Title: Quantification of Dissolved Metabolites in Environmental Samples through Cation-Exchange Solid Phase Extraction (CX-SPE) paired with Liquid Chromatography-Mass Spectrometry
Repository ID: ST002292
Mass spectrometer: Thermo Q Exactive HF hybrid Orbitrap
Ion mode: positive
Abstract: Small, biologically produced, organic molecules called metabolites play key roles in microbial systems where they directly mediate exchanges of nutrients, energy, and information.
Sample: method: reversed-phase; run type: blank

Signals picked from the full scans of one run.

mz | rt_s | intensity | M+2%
281.248 | 689 | 6.3e4 | -
102.092 | 690 | 1.6e5 | -
192.062 | 690 | 1.4e5 | -
111.021 | 690 | 3.6e5 | -
222.530 | 690 | 7.6e4 | -
124.041 | 690 | 9.4e4 | -
457.265 | 690 | 7.2e4 | -
102.092 | 692 | 1.6e5 | -
466.411 | 692 | 5.4e4 | -
94.546 | 692 | 1.3e5 | -
328.300 | 692 | 5.7e4 | -
95.050 | 693 | 1.9e5 | -
124.042 | 693 | 1.0e5 | -
280.264 | 693 | 7.6e4 | -
103.034 | 693 | 6.8e4 | -
171.985 | 693 | 4.7e4 | -
188.564 | 694 | 3.0e5 | -
184.038 | 694 | 8.0e4 | -
111.021 | 695 | 3.8e5 | -
340.300 | 695 | 5.5e4 | -
222.531 | 696 | 7.6e4 | -
126.542 | 696 | 6.8e4 | -
286.225 | 697 | 7.0e4 | -
336.326 | 698 | 7.8e4 | -
285.222 | 698 | 2.9e5 | -
160.031 | 699 | 5.2e4 | -
296.971 | 699 | 2.2e5 | -
140.015 | 699 | 9.4e4 | -
247.013 | 699 | 5.9e4 | -
111.021 | 700 | 3.2e5 | -
203.114 | 700 | 6.7e4 | -
123.545 | 700 | 1.6e5 | -
225.030 | 701 | 1.9e5 | -
270.279 | 701 | 3.2e5 | -
256.264 | 701 | 2.9e5 | -
111.522 | 701 | 6.2e4 | -
222.533 | 701 | 6.2e4 | -
102.092 | 702 | 1.5e5 | -
95.050 | 702 | 1.9e5 | -
282.279 | 702 | 8.1e4 | -
183.989 | 702 | 4.9e4 | -
102.092 | 703 | 1.5e5 | -
136.076 | 703 | 7.4e4 | -
129.555 | 703 | 6.3e4 | -
352.300 | 703 | 5.4e4 | -
102.014 | 703 | 3.7e5 | -
188.564 | 703 | 2.9e5 | -
91.030 | 704 | 1.5e5 | -
111.541 | 704 | 2.3e5 | -
305.248 | 704 | 1.6e5 | -
104.532 | 704 | 8.8e4 | -
111.021 | 705 | 3.8e5 | -
102.041 | 706 | 6.6e4 | -
476.280 | 707 | 7.0e4 | -
463.131 | 707 | 2.5e5 | 22
480.158 | 707 | 2.5e5 | 19
445.121 | 707 | 8.8e4 | -
223.064 | 707 | 7.9e4 | -
371.102 | 707 | 7.4e4 | -
297.083 | 707 | 6.4e4 | -
508.189 | 707 | 6.3e4 | -
102.092 | 707 | 1.6e5 | -
102.028 | 708 | 7.7e4 | -
181.015 | 708 | 8.2e4 | -
102.014 | 708 | 3.5e5 | -
292.960 | 708 | 1.5e5 | -
222.533 | 709 | 7.3e4 | -
420.290 | 709 | 8.9e4 | -
265.253 | 709 | 9.1e4 | -
169.009 | 709 | 7.8e4 | -
222.649 | 709 | 5.3e4 | -
94.546 | 711 | 1.3e5 | -
358.368 | 711 | 4.9e4 | -
102.092 | 711 | 1.6e5 | -
433.265 | 712 | 7.6e4 | -
209.077 | 712 | 1.0e5 | -
109.042 | 712 | 7.1e4 | -
114.018 | 713 | 3.4e5 | -
448.364 | 713 | 1.8e5 | -
101.980 | 713 | 6.4e4 | -
183.989 | 713 | 5.2e4 | -
171.138 | 713 | 2.6e5 | -
102.092 | 713 | 1.6e5 | -
403.306 | 714 | 2.2e5 | -
288.039 | 714 | 6.9e4 | -
282.280 | 716 | 2.9e5 | -
167.549 | 717 | 9.2e4 | -
124.041 | 717 | 1.0e5 | -
352.321 | 718 | 1.5e5 | -
270.279 | 718 | 1.3e5 | -
222.532 | 718 | 6.7e4 | -
326.306 | 719 | 8.3e4 | -
209.077 | 720 | 9.8e4 | -
386.249 | 720 | 6.1e4 | -
377.248 | 720 | 1.6e5 | -
619.500 | 720 | 5.3e4 | -
368.238 | 720 | 2.9e5 | -
223.160 | 720 | 2.2e5 | -
381.270 | 720 | 1.2e5 | -
102.092 | 721 | 1.6e5 | -
353.121 | 721 | 9.8e4 | -
116.015 | 722 | 1.3e5 | -
423.244 | 722 | 1.0e5 | -
95.050 | 724 | 1.7e5 | -
451.275 | 724 | 1.6e5 | -
222.533 | 725 | 7.4e4 | -
188.564 | 725 | 2.7e5 | -
102.092 | 725 | 1.9e5 | -
356.316 | 726 | 1.1e5 | -
102.041 | 726 | 7.6e4 | -
240.162 | 727 | 3.3e5 | -
310.311 | 727 | 9.6e4 | -
443.269 | 727 | 8.6e4 | -
367.246 | 727 | 8.0e4 | -
253.681 | 727 | 6.5e4 | -
260.675 | 727 | 3.9e5 | -
359.316 | 727 | 1.3e5 | -
429.280 | 727 | 1.1e5 | -
444.307 | 727 | 6.3e4 | -
215.980 | 727 | 5.7e4 | -
341.305 | 727 | 5.1e4 | -
479.097 | 728 | 1.5e5 | -
480.100 | 729 | 5.0e4 | -
115.016 | 731 | 2.0e5 | -
354.316 | 731 | 5.7e4 | -
366.316 | 731 | 5.3e4 | -
102.092 | 731 | 1.5e5 | -
188.564 | 731 | 2.5e5 | -
308.295 | 732 | 1.1e5 | -
354.337 | 732 | 1.2e5 | -
409.281 | 732 | 9.2e4 | -
435.281 | 732 | 2.3e5 | -
336.326 | 732 | 6.4e4 | -
95.050 | 733 | 1.8e5 | -
110.521 | 733 | 1.1e5 | -
222.533 | 734 | 7.2e4 | -
188.564 | 734 | 2.7e5 | -
520.313 | 734 | 7.3e4 | -
384.326 | 735 | 9.3e4 | -
167.549 | 735 | 7.8e4 | -
505.390 | 735 | 5.8e4 | -
380.295 | 735 | 5.5e4 | -
94.546 | 735 | 1.3e5 | -
271.275 | 735 | 3.6e5 | -
124.041 | 735 | 1.0e5 | -
102.092 | 736 | 1.7e5 | -
427.369 | 736 | 1.3e5 | -
423.244 | 736 | 9.6e4 | -
263.612 | 736 | 8.3e4 | -
505.322 | 736 | 6.1e4 | -
479.096 | 736 | 2.0e5 | 16
461.364 | 738 | 6.1e4 | -
91.030 | 739 | 1.4e5 | -
167.549 | 739 | 7.8e4 | -
188.564 | 740 | 2.6e5 | -
111.522 | 742 | 4.9e4 | -
95.050 | 743 | 1.6e5 | -
102.092 | 743 | 1.5e5 | -
188.564 | 744 | 2.4e5 | -
183.989 | 744 | 5.0e4 | -
213.983 | 744 | 1.5e5 | -
188.564 | 745 | 2.5e5 | -
124.041 | 746 | 8.9e4 | -
368.332 | 747 | 5.2e4 | -
95.050 | 748 | 1.4e5 | -
129.041 | 748 | 2.3e5 | -
222.534 | 750 | 7.3e4 | -
462.343 | 750 | 7.5e4 | -
467.299 | 750 | 5.1e4 | -
334.311 | 751 | 7.0e4 | -
554.177 | 751 | 3.0e5 | 23
188.564 | 751 | 2.6e5 | -
209.077 | 751 | 1.0e5 | -
102.092 | 752 | 1.6e5 | -
371.102 | 752 | 8.9e4 | -
215.659 | 752 | 4.8e4 | -
156.991 | 753 | 1.3e5 | -
236.172 | 753 | 6.6e4 | -
111.522 | 753 | 5.9e4 | -
552.448 | 755 | 6.9e4 | -
237.175 | 755 | 2.3e5 | -
209.077 | 755 | 8.3e4 | -
414.280 | 755 | 6.5e4 | -
410.258 | 755 | 4.9e4 | -
226.180 | 755 | 2.2e5 | -
209.154 | 755 | 8.4e4 | -
409.301 | 755 | 6.9e4 | -
396.269 | 755 | 2.0e5 | -
431.385 | 755 | 1.6e5 | -
408.309 | 755 | 5.3e4 | -
95.050 | 756 | 1.4e5 | -
405.279 | 756 | 1.2e5 | -
298.311 | 756 | 1.3e5 | -
188.564 | 756 | 2.2e5 | -
91.030 | 756 | 1.4e5 | -
94.546 | 757 | 1.2e5 | -
130.522 | 757 | 7.3e4 | -
209.077 | 757 | 9.3e4 | -
508.422 | 758 | 1.3e5 | -
476.323 | 759 | 6.5e4 | -
336.327 | 759 | 1.6e5 | -
181.015 | 759 | 9.2e4 | -
324.327 | 760 | 6.8e4 | -
288.939 | 760 | 5.9e4 | -
297.279 | 761 | 6.9e4 | -
360.311 | 761 | 4.8e4 | -
213.012 | 761 | 6.0e4 | -
283.264 | 761 | 7.8e4 | -
247.151 | 761 | 5.3e4 | -
395.278 | 762 | 3.8e5 | -
215.090 | 762 | 1.5e5 | -
390.322 | 762 | 1.3e5 | -
373.295 | 762 | 4.9e4 | -
226.180 | 763 | 2.4e5 | -
464.396 | 763 | 2.3e5 | -
138.996 | 763 | 1.6e5 | -
209.154 | 763 | 9.8e4 | -
408.309 | 763 | 6.8e4 | -
173.133 | 763 | 5.5e4 | -
244.191 | 763 | 2.7e5 | -
431.385 | 763 | 1.8e5 | -
198.186 | 763 | 6.3e4 | -
250.178 | 763 | 6.0e4 | -
384.348 | 763 | 1.3e5 | -
410.364 | 765 | 1.0e5 | -
326.379 | 765 | 8.7e4 | -
95.050 | 765 | 1.5e5 | -
382.347 | 765 | 4.8e4 | -
102.092 | 766 | 1.6e5 | -
209.077 | 766 | 1.2e5 | -
94.546 | 767 | 1.2e5 | -
420.369 | 767 | 2.4e5 | -
534.437 | 767 | 8.8e4 | -
188.564 | 768 | 2.7e5 | -
93.041 | 768 | 5.3e4 | -
167.549 | 768 | 9.3e4 | -
324.326 | 768 | 7.7e4 | -
111.522 | 769 | 6.3e4 | -
132.004 | 770 | 3.7e5 | -
102.092 | 770 | 1.5e5 | -
154.005 | 771 | 4.9e4 | -
490.411 | 772 | 1.0e5 | -
378.222 | 772 | 1.0e5 | -
326.379 | 772 | 1.5e5 | -
111.522 | 773 | 6.5e4 | -
386.342 | 773 | 3.0e5 | -
326.342 | 773 | 5.2e4 | -
199.014 | 773 | 5.0e4 | -
196.017 | 774 | 3.9e5 | -
416.338 | 775 | 1.0e5 | -
371.316 | 775 | 9.9e4 | -
421.293 | 775 | 2.5e5 | -
102.092 | 775 | 1.5e5 | -
109.023 | 776 | 2.8e5 | -
188.564 | 776 | 2.2e5 | -
446.385 | 776 | 1.6e5 | -
111.522 | 777 | 5.0e4 | -
188.564 | 778 | 2.2e5 | -
188.564 | 779 | 2.5e5 | -
102.027 | 780 | 7.7e4 | -
111.522 | 780 | 5.9e4 | -
124.043 | 781 | 7.3e4 | -
181.015 | 782 | 1.1e5 | -
510.280 | 783 | 3.0e5 | -
555.338 | 783 | 1.1e5 | -
527.307 | 783 | 8.7e4 | -
102.092 | 784 | 1.6e5 | -
143.061 | 784 | 2.8e5 | -
222.536 | 784 | 8.9e4 | -
222.538 | 784 | 7.0e4 | -
199.014 | 784 | 4.9e4 | -
453.293 | 784 | 4.8e4 | -
111.541 | 785 | 2.5e5 | -
422.295 | 785 | 2.1e5 | -
383.400 | 785 | 1.7e5 | -
181.048 | 785 | 1.6e5 | -
463.321 | 785 | 1.0e5 | -
360.324 | 785 | 9.9e4 | -
128.107 | 785 | 7.9e4 | -
439.348 | 785 | 6.2e4 | -
111.538 | 785 | 5.7e4 | -
303.305 | 785 | 5.6e4 | -
396.363 | 785 | 4.9e4 | -
94.546 | 785 | 1.3e5 | -
237.661 | 785 | 1.1e5 | -
242.199 | 785 | 6.6e4 | -
183.989 | 785 | 4.8e4 | -
413.267 | 785 | 1.6e5 | -
105.045 | 785 | 1.1e5 | -
199.054 | 785 | 6.3e4 | -
209.043 | 785 | 2.5e5 | -
436.343 | 785 | 1.7e5 | -
224.012 | 785 | 1.1e5 | -
125.046 | 786 | 8.6e4 | -
123.046 | 786 | 3.4e5 | -
91.030 | 786 | 1.5e5 | -
392.238 | 786 | 2.0e5 | -
102.014 | 786 | 2.0e5 | -
212.033 | 787 | 8.4e4 | -
102.027 | 787 | 6.9e4 | -
209.077 | 787 | 1.0e5 | -
188.564 | 787 | 2.6e5 | -
182.027 | 787 | 5.2e4 | -
628.196 | 788 | 2.3e5 | 35
111.522 | 789 | 4.9e4 | -
555.128 | 790 | 5.4e4 | -
215.090 | 791 | 1.6e5 | -
188.564 | 792 | 2.4e5 | -
200.008 | 792 | 2.2e5 | -
423.309 | 792 | 1.7e5 | -
418.353 | 792 | 5.7e4 | -
130.534 | 793 | 1.8e5 | -
352.358 | 793 | 8.9e4 | -
209.077 | 793 | 8.7e4 | -
492.427 | 793 | 7.4e4 | -
94.546 | 794 | 1.1e5 | -
102.027 | 794 | 8.5e4 | -
111.522 | 794 | 5.7e4 | -
102.041 | 795 | 7.1e4 | -
188.564 | 795 | 2.4e5 | -
101.980 | 795 | 5.2e4 | -
102.092 | 796 | 1.6e5 | -
114.559 | 796 | 1.0e5 | -
111.522 | 796 | 5.2e4 | -
209.077 | 797 | 8.7e4 | -
448.400 | 798 | 6.6e4 | -
111.522 | 799 | 5.9e4 | -
156.991 | 799 | 1.4e5 | -
94.546 | 799 | 1.2e5 | -
102.092 | 799 | 1.5e5 | -
181.015 | 800 | 1.2e5 | -
352.358 | 800 | 4.8e4 | -
158.981 | 800 | 9.5e4 | -
188.564 | 801 | 2.3e5 | -
111.522 | 801 | 5.0e4 | -
109.522 | 801 | 1.4e5 | -
111.522 | 802 | 5.5e4 | -
94.546 | 803 | 1.1e5 | -
111.522 | 804 | 5.9e4 | -
183.989 | 804 | 4.8e4 | -
102.092 | 804 | 1.5e5 | -
188.564 | 805 | 2.2e5 | -
94.546 | 805 | 1.2e5 | -
122.557 | 806 | 5.0e4 | -
192.565 | 807 | 6.0e4 | -
124.043 | 807 | 5.4e4 | -
181.015 | 808 | 1.1e5 | -
111.522 | 809 | 6.0e4 | -
419.316 | 809 | 7.2e4 | -
199.014 | 809 | 5.1e4 | -
181.015 | 812 | 1.1e5 | -
224.113 | 812 | 6.0e4 | -
188.563 | 813 | 1.9e5 | -
188.564 | 814 | 2.1e5 | -
181.015 | 814 | 1.2e5 | -
222.540 | 816 | 5.7e4 | -
188.564 | 816 | 2.1e5 | -
278.910 | 817 | 6.3e4 | -
111.522 | 817 | 5.6e4 | -
111.522 | 818 | 5.5e4 | -
124.043 | 818 | 5.3e4 | -
102.092 | 818 | 1.5e5 | -
181.015 | 818 | 1.2e5 | -
463.427 | 819 | 5.6e4 | -
702.215 | 820 | 1.8e5 | 38
111.522 | 820 | 5.4e4 | -
188.564 | 821 | 2.2e5 | -
94.546 | 822 | 1.2e5 | -
124.041 | 823 | 7.2e4 | -
111.522 | 823 | 5.0e4 | -
188.564 | 823 | 2.0e5 | -
368.154 | 824 | 1.1e5 | -
94.547 | 824 | 6.0e4 | -
132.035 | 824 | 5.1e4 | -
91.030 | 825 | 1.4e5 | -
104.037 | 826 | 6.0e4 | -
188.564 | 826 | 1.8e5 | -
102.041 | 827 | 7.9e4 | -
286.942 | 828 | 1.5e5 | -
111.522 | 829 | 6.7e4 | -
188.564 | 830 | 1.7e5 | -
167.549 | 831 | 7.1e4 | -
447.348 | 831 | 5.2e4 | -
91.030 | 832 | 1.4e5 | -
181.015 | 832 | 1.2e5 | -
102.092 | 832 | 1.5e5 | -
553.391 | 832 | 8.5e4 | -
576.467 | 832 | 8.2e4 | -
222.540 | 832 | 5.8e4 | -
326.208 | 832 | 4.9e4 | -
124.043 | 833 | 6.1e4 | -
95.050 | 833 | 1.0e5 | -
388.394 | 834 | 5.1e4 | -
188.564 | 835 | 2.1e5 | -
102.092 | 836 | 1.5e5 | -
94.547 | 836 | 6.3e4 | -
368.389 | 838 | 1.2e5 | -
94.546 | 839 | 1.1e5 | -
111.522 | 839 | 6.8e4 | -
91.030 | 841 | 1.5e5 | -
